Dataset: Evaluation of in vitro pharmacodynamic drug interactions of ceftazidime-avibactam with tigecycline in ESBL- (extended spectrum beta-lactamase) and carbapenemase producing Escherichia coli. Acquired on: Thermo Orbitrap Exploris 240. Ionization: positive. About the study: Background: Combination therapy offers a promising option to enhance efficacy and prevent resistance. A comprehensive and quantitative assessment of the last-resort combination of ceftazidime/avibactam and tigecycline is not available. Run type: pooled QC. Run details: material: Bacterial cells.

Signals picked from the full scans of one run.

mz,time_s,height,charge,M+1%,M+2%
212.103,128,8.8e5,-,-,-
247.144,128,6.4e5,-,-,-
120.081,129,1.8e6,-,-,-
269.186,129,6.4e5,-,-,-
352.132,129,5.4e5,-,-,-
707.467,129,1.5e6,1,33,-
170.081,129,1.2e6,-,-,-
622.417,129,1.2e6,-,-,-
419.181,129,1.1e6,1,30,-
228.416,129,7.8e5,-,-,-
392.181,130,3.0e6,1,27,-
72.081,131,3.8e6,-,-,-
343.236,131,2.7e6,-,-,-
380.194,131,1.2e6,-,-,-
277.122,131,1.2e6,-,-,-
414.279,131,1.2e6,-,-,-
374.228,131,9.2e5,-,-,-
369.213,131,9.2e5,-,-,-
365.207,131,6.0e5,-,-,-
251.138,131,5.8e5,-,-,-
70.064,132,2.2e6,-,-,-
364.221,132,1.5e6,1,21,-
183.149,132,1.3e6,1,15,-
102.102,132,1.2e6,-,-,-
705.452,132,8.8e5,1,44,-
231.178,132,8.0e5,-,-,-
337.195,132,5.7e5,-,-,-
347.160,132,5.5e5,-,-,-
76.039,132,4.9e5,-,-,-
132.102,133,5.5e6,-,-,-
657.454,133,3.9e6,1,31,-
669.454,133,3.9e6,1,36,-
211.144,133,2.8e6,1,14,-
570.386,133,1.4e6,1,26,-
592.381,133,1.3e6,1,38,36
456.234,133,1.1e6,-,-,-
780.521,133,8.3e5,1,34,-
323.139,133,8.2e5,-,-,-
712.411,133,7.7e5,-,-,-
647.375,133,6.2e5,1,51,-
280.167,133,5.9e5,-,-,-
677.422,133,5.5e5,-,-,-
309.181,133,5.4e5,-,-,-
85.560,133,5.4e5,-,-,-
408.249,134,2.1e6,1,28,-
306.145,134,1.6e6,1,23,-
144.065,134,5.1e5,-,-,-
289.154,135,4.0e6,1,20,-
342.227,135,1.4e6,-,-,-
123.092,135,9.2e5,-,-,-
303.170,135,6.8e5,-,-,-
120.081,136,3.7e6,1,9,-
601.344,136,1.4e6,1,40,-
649.344,136,1.3e6,1,34,-
271.165,136,1.2e6,-,-,-
215.103,136,1.1e6,-,-,-
289.139,136,1.0e6,-,-,-
219.080,136,1.0e6,-,-,-
673.449,136,5.3e5,1,34,-
497.243,136,5.1e5,-,-,-
557.333,136,5.0e5,-,-,-
233.165,136,5.0e5,-,-,-
768.522,137,1.1e6,1,34,-
231.162,137,1.0e6,-,-,-
251.158,137,9.7e5,-,-,-
229.147,137,5.8e5,-,-,-
539.285,137,5.0e5,1,50,-
482.297,138,1.6e6,1,23,-
410.171,138,1.1e6,1,31,-
135.092,138,1.0e6,-,-,-
224.092,138,5.8e5,-,-,-
514.323,139,1.9e6,-,-,-
300.155,139,1.6e6,1,19,-
362.211,139,7.1e5,-,-,-
546.386,139,5.9e5,1,32,-
229.147,139,5.6e5,-,-,-
377.145,140,1.1e6,-,-,-
259.129,140,5.3e5,-,-,-
428.295,141,3.5e6,1,17,-
139.050,141,3.0e6,-,-,-
449.273,141,8.2e5,-,-,-
599.328,141,7.8e5,1,34,-
465.247,141,5.0e5,-,-,-
356.265,142,6.7e5,-,-,-
403.153,142,5.3e5,-,-,-
505.302,143,5.5e6,1,28,5
677.434,143,7.6e5,1,28,-
553.229,143,6.7e5,1,31,-
374.171,143,6.3e5,-,-,-
99.092,144,4.5e6,-,-,-
277.118,144,2.9e6,1,19,-
754.506,144,2.0e6,1,36,-
209.128,144,9.4e5,-,-,-
268.104,144,8.4e5,-,-,-
378.238,144,8.2e5,-,-,-
337.223,144,8.1e5,-,-,-
355.176,144,6.2e5,-,-,-
621.323,144,6.2e5,-,-,-
560.401,145,1.6e6,-,-,-
360.213,145,1.5e6,-,-,-
303.191,145,8.4e5,-,-,-
604.333,145,7.1e5,-,-,-
659.433,145,5.9e5,1,44,-
246.183,146,3.3e6,-,-,-
572.401,146,2.4e6,1,35,-
306.108,146,1.9e6,1,22,-
550.286,146,1.8e6,1,27,-
288.098,146,1.6e6,1,14,-
360.195,146,1.1e6,-,-,-
544.334,146,1.0e6,-,-,-
87.100,146,1.0e6,-,-,-
576.396,146,7.3e5,-,-,-
525.375,146,7.1e5,-,-,-
521.297,146,7.0e5,1,33,-
489.364,147,1.4e6,1,38,-
698.396,147,8.7e5,-,-,-
323.139,147,7.3e5,-,-,-
505.229,147,7.0e5,-,-,-
615.359,148,4.8e6,1,32,9
376.223,148,3.0e6,1,25,-
657.396,148,1.8e6,1,37,-
358.208,148,1.4e6,-,-,-
305.149,148,1.2e6,1,20,-
426.307,148,6.4e5,-,-,-
562.380,148,5.5e5,-,-,-
245.178,149,3.9e6,-,-,-
245.192,149,3.6e6,-,-,-
537.376,149,1.2e6,1,22,-
245.174,149,1.1e6,-,-,-
61.297,149,9.7e5,-,-,-
511.360,149,6.2e5,-,-,-
199.180,150,2.1e6,1,18,-
245.197,150,1.5e6,-,-,-
251.140,150,1.2e6,-,-,-
228.418,150,7.4e5,-,-,-
477.247,151,8.8e5,1,32,-
445.302,151,7.9e5,-,-,-
229.162,151,6.6e5,-,-,-
590.355,151,6.1e5,1,35,-
153.102,151,5.0e5,-,-,-
558.386,152,1.4e6,-,-,-
118.123,152,1.3e6,-,-,-
641.422,152,8.2e5,-,-,-
658.458,152,7.4e5,-,-,-
231.178,152,7.3e5,-,-,-
435.258,152,5.6e5,-,-,-
392.193,153,1.6e6,1,19,-
89.042,153,7.2e5,-,-,-
561.405,153,5.3e5,-,-,-
877.574,153,5.0e5,1,48,-
227.139,154,2.8e6,1,16,-
461.273,154,1.6e6,1,30,-
87.100,154,1.0e6,-,-,-
580.382,154,7.2e5,1,44,-
574.417,155,1.1e6,1,36,-
851.559,155,5.8e5,1,68,-
128.071,155,5.7e5,-,-,-
268.129,155,3.0e6,1,16,-
258.145,155,7.7e5,-,-,-
740.491,156,2.1e6,1,43,-
657.455,156,1.7e6,-,-,-
253.157,156,1.3e6,-,-,-
566.366,156,9.1e5,-,-,-
94.065,156,6.8e5,-,-,-
229.146,156,6.4e5,-,-,-
251.095,156,6.1e5,-,-,-
137.046,157,4.9e6,1,6,-
287.160,157,1.7e6,-,-,-
715.423,157,1.1e6,1,38,-
306.108,157,1.0e6,-,-,-
570.349,157,8.0e5,-,-,-
245.136,157,6.1e5,-,-,-
251.142,158,1.6e6,-,-,-
245.239,158,6.5e5,-,-,-
766.506,159,2.6e6,1,45,16
245.179,159,2.1e6,-,-,-
328.212,159,1.7e6,-,-,-
183.113,159,1.5e6,-,-,-
498.328,159,7.1e5,1,45,-
385.281,160,9.1e5,1,34,-
468.245,160,8.6e5,-,-,-
229.118,161,5.0e6,1,14,-
293.113,161,3.0e6,1,18,-
578.366,161,2.8e6,1,38,-
255.170,161,8.7e5,-,-,-
259.111,161,6.4e5,-,-,-
405.166,162,8.1e5,1,26,-
70.065,163,3.4e6,-,-,-
457.229,163,2.6e6,1,16,-
70.064,163,2.3e6,-,-,-
329.220,163,2.3e6,-,-,-
556.370,163,2.0e6,1,31,-
366.179,163,1.0e6,-,-,-
169.133,163,8.3e5,-,-,-
677.421,163,6.0e5,1,42,-
300.155,164,1.4e6,1,23,-
121.076,164,6.8e5,-,-,-
115.086,164,5.6e5,-,-,-
627.371,164,5.1e5,-,-,-
643.438,165,2.7e6,1,36,-
328.236,165,1.5e6,-,-,-
521.224,165,7.6e5,-,-,-
554.318,165,5.1e5,-,-,-
645.417,165,5.0e5,-,-,-
210.112,166,5.8e5,-,-,-
180.149,166,5.3e5,-,-,-
163.123,166,5.0e5,-,-,-
120.081,167,1.6e6,-,-,-
166.072,167,8.6e5,-,-,-
245.149,168,1.3e6,-,-,-
279.179,168,8.0e5,-,-,-
653.386,168,6.8e5,1,41,-
578.318,168,6.7e5,1,38,-
369.165,168,6.0e6,-,-,-
326.171,168,1.4e6,1,21,-
61.040,168,9.8e5,-,-,-
254.117,168,9.8e5,-,-,-
687.410,168,7.1e5,1,43,-
251.136,168,6.6e5,-,-,-
328.241,168,5.7e5,-,-,-
576.314,168,5.5e5,-,-,-
325.176,169,1.9e6,1,20,15
328.213,169,1.4e6,-,-,-
594.386,169,6.7e5,-,-,-
231.158,169,5.9e5,-,-,-
360.195,170,4.9e6,1,19,6
120.081,170,2.0e6,-,-,-
251.159,170,1.7e6,-,-,-
251.143,170,1.6e6,-,-,-
749.407,170,1.2e6,1,39,-
539.318,170,1.2e6,1,38,-
124.039,170,1.1e6,-,-,-
229.149,170,8.3e5,-,-,-
280.168,170,7.8e5,-,-,-
647.328,170,7.2e5,1,52,-
272.139,170,5.2e5,-,-,-
62.788,170,5.0e5,-,-,-
370.169,171,1.4e6,-,-,-
251.157,172,1.7e6,-,-,-
306.108,172,1.5e6,-,-,-
156.113,172,1.4e6,-,-,-
288.098,172,9.8e5,-,-,-
251.161,172,9.3e5,-,-,-
229.147,173,9.9e5,-,-,-
798.459,173,5.4e5,-,-,-
307.111,173,5.4e5,-,-,-
228.419,173,5.4e5,-,-,-
151.086,173,4.9e5,-,-,-
721.387,174,1.7e6,1,37,-
247.119,174,1.6e6,1,15,-
699.391,174,9.1e5,-,-,-
558.328,175,1.7e6,1,41,-
183.149,175,7.3e5,-,-,-
164.071,175,7.1e5,-,-,-
818.501,175,5.0e5,1,54,-
252.147,176,2.8e6,-,-,-
741.429,176,8.9e5,1,39,-
554.282,176,5.1e5,-,-,-
644.376,178,1.6e6,1,46,-
701.407,178,1.2e6,-,-,-
251.142,178,1.2e6,-,-,-
721.449,178,8.4e5,1,36,-
206.117,178,6.1e5,-,-,-
719.433,178,5.6e5,1,73,-
219.113,178,5.1e5,-,-,-
408.249,179,6.1e6,1,25,3
240.102,179,5.9e6,1,17,-
350.207,179,4.8e6,1,20,-
378.213,179,1.2e6,1,29,-
735.392,179,8.8e5,1,47,-
245.128,179,7.9e5,-,-,-
416.215,179,7.2e5,-,-,-
396.240,179,7.2e5,1,24,-
132.102,180,4.5e6,-,-,-
120.081,180,3.4e6,-,-,-
521.173,180,8.2e5,1,30,-
362.211,180,7.9e5,1,16,-
580.370,180,6.7e5,1,39,-
219.149,180,6.2e5,-,-,-
513.268,181,1.0e6,1,27,-
235.144,181,8.1e5,-,-,-
493.227,181,5.6e5,-,-,-
787.459,181,5.0e5,1,48,-
445.302,182,2.3e6,1,23,-
622.380,182,1.7e6,1,33,-
85.076,182,1.2e6,-,-,-
607.381,182,8.0e5,1,34,-
209.128,182,7.7e5,-,-,-
658.379,182,6.7e5,1,33,-
286.138,182,5.9e5,-,-,-
266.151,182,5.0e5,-,-,-
624.397,182,5.0e5,1,47,-
261.090,182,3.6e6,-,-,-
231.162,182,1.3e6,-,-,-
265.145,182,9.4e5,-,-,-
385.281,182,6.7e5,1,26,-
229.148,183,1.0e6,-,-,-
526.274,183,7.9e5,-,-,-
529.242,183,5.3e5,-,-,-
189.102,185,5.9e5,-,-,-
285.134,186,3.5e6,-,-,-
525.270,186,2.3e6,-,-,-
556.334,186,1.0e6,-,-,-
231.159,186,6.9e5,-,-,-
229.165,186,5.3e5,-,-,-
287.171,187,3.4e6,1,14,-
396.195,187,1.6e6,1,23,-
453.217,188,5.7e5,-,-,-
415.255,190,1.6e6,1,24,-
342.213,190,8.7e5,-,-,-
314.207,191,6.3e6,1,17,-
273.144,192,4.9e5,-,-,-
229.161,193,1.1e6,-,-,-
429.282,193,9.7e5,-,-,-
487.312,193,9.2e5,-,-,-
229.162,194,1.3e6,-,-,-
357.166,194,9.5e5,-,-,-
654.349,195,5.5e5,1,40,-
185.128,197,1.1e6,1,19,-
229.148,197,1.1e6,-,-,-
619.344,197,9.8e5,-,-,-
227.175,197,9.1e5,1,22,-
590.354,197,5.1e5,-,-,-
132.102,198,5.3e6,-,-,-
150.058,198,2.2e6,1,11,-
120.081,198,1.5e6,-,-,-
231.162,198,1.5e6,-,-,-
655.439,198,5.6e5,-,-,-
556.370,199,2.5e6,1,28,-
118.086,199,2.1e6,-,-,-
346.233,199,1.6e6,1,18,-
641.423,199,8.7e5,1,32,-
313.154,199,7.9e5,1,27,-
213.160,200,2.9e6,-,-,-
305.149,201,1.6e6,1,20,-
249.090,201,1.2e6,-,-,-
413.276,202,2.8e6,-,-,-
186.087,202,1.2e6,-,-,-
231.121,202,6.1e5,-,-,-
586.287,202,5.5e5,-,-,-
120.081,203,1.3e6,-,-,-
417.217,203,9.9e5,1,21,-
584.322,203,5.5e5,1,34,-
578.355,204,1.4e6,-,-,-
726.370,204,6.2e5,-,-,-
231.217,204,5.7e5,-,-,-
105.104,204,5.1e5,-,-,-
643.438,205,2.6e6,1,35,13
414.279,205,7.1e5,-,-,-
297.127,206,5.8e6,1,15,-
403.150,207,4.0e6,1,24,-
104.104,207,1.4e6,-,-,-
359.160,207,1.3e6,1,30,-
445.302,207,1.1e6,1,27,-
316.210,208,5.8e5,-,-,-
231.162,210,3.4e6,-,-,-
318.230,210,1.0e6,-,-,-
437.369,211,1.6e6,-,-,-
317.220,211,7.9e5,-,-,-
619.475,211,6.2e5,1,29,-
718.365,211,5.7e5,-,-,-
171.149,212,4.7e6,-,-,-
231.124,212,1.2e6,-,-,-
259.165,212,1.1e6,-,-,-
460.263,212,9.2e5,-,-,-
552.350,212,6.4e5,-,-,-
534.422,212,5.6e5,1,30,-
633.312,213,1.4e6,-,-,-
542.391,213,8.2e5,-,-,-
617.422,213,6.7e5,-,-,-
364.187,214,7.4e5,-,-,-
105.104,214,5.7e5,-,-,-
245.128,215,7.9e5,-,-,-
104.121,215,5.1e5,-,-,-
231.176,216,4.3e6,-,-,-
459.260,216,2.9e6,-,-,-
550.334,216,2.6e6,1,29,-
651.407,216,2.3e6,1,36,-
121.065,216,1.8e6,-,-,-
219.149,216,1.5e6,1,12,-
557.402,216,1.2e6,-,-,-
229.097,216,1.1e6,-,-,-
532.370,216,1.1e6,-,-,-
400.263,216,1.1e6,-,-,-
104.109,216,9.5e5,-,-,-
653.420,216,9.1e5,-,-,-
281.099,216,9.1e5,-,-,-
172.152,216,8.0e5,-,-,-
671.376,216,5.2e5,-,-,-
231.178,217,5.0e6,-,-,-
302.207,217,1.8e6,-,-,-
338.205,217,1.8e6,-,-,-
482.297,217,1.5e6,1,30,-
497.242,217,1.1e6,1,26,-
138.091,217,6.1e5,-,-,-
673.388,217,6.0e5,-,-,-
234.178,217,5.7e5,-,-,-
598.323,217,5.2e5,-,-,-
232.167,218,4.9e6,-,-,-
247.144,218,2.4e6,1,21,-
